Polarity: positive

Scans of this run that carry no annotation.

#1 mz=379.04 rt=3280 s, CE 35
#M/Z	abundance
310.98	999
309.99	304

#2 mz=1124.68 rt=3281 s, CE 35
#M/Z	abundance
1065.65	999
1066.62	813
1105.67	247
1106.64	218
994.56	79
995.65	49
1038.70	37
1096.63	35
1037.65	34

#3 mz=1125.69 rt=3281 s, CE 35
#M/Z	abundance
1067.69	999
1066.80	787
1107.61	299
1106.56	190
1066.03	182
996.56	70
995.56	59
1097.63	46
1039.64	39

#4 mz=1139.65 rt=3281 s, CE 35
#M/Z	abundance
1081.68	999
1121.61	403
1081.02	111
1010.68	35

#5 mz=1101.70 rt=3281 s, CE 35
#M/Z	abundance
665.24	999
1083.55	348
485.28	260
647.33	221
1043.45	191
607.37	111
892.44	70
970.56	70
891.40	69
486.37	64
504.16	60
988.37	59
339.21	57
598.51	53
632.13	50
745.23	41
372.32	35
873.67	35
391.30	34
514.31	34

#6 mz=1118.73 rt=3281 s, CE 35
#M/Z	abundance
1091.67	999
962.77	381
1075.09	330
654.56	233
1008.60	211
877.56	200
990.74	189
924.75	169
960.72	162
767.63	158
920.72	158
751.33	152
575.57	139
948.56	120
969.34	118
688.52	113
1000.78	100
1071.51	96
983.77	95
912.56	86
603.10	81
1034.44	79
488.30	75
862.90	73
1089.74	72
1075.81	68
606.20	66
908.87	62

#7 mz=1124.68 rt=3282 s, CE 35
#M/Z	abundance
1066.63	999
1065.61	564
1106.65	262
1105.62	160
995.68	74
1096.68	53
994.55	44
1095.61	32

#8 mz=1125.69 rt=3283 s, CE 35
#M/Z	abundance
1066.62	999
1067.65	610
1106.69	222
1107.71	154
995.72	51
996.75	37
1096.57	30

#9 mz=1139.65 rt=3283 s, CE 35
#M/Z	abundance
1081.61	999
1121.60	441
1080.97	93
1010.59	42
1111.57	35

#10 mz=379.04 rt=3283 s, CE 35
#M/Z	abundance
310.98	999
309.99	310

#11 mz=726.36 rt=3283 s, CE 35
#M/Z	abundance
613.68	999
596.52	346
707.87	326
641.53	296
415.42	260
445.39	256
517.40	220
498.68	208
308.23	198
493.54	175
682.98	175
545.81	172
609.28	169
502.11	154
636.29	141
413.13	139
468.16	124
469.37	110
472.95	109
483.68	99
456.02	98
612.58	98
637.04	96
256.39	96
622.42	94
465.43	92
627.32	86
614.47	84

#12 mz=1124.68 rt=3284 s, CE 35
#M/Z	abundance
1066.63	999
1065.64	864
1106.65	265
1105.68	203
995.66	80
994.57	62
1038.68	39
1095.67	38
1096.75	37
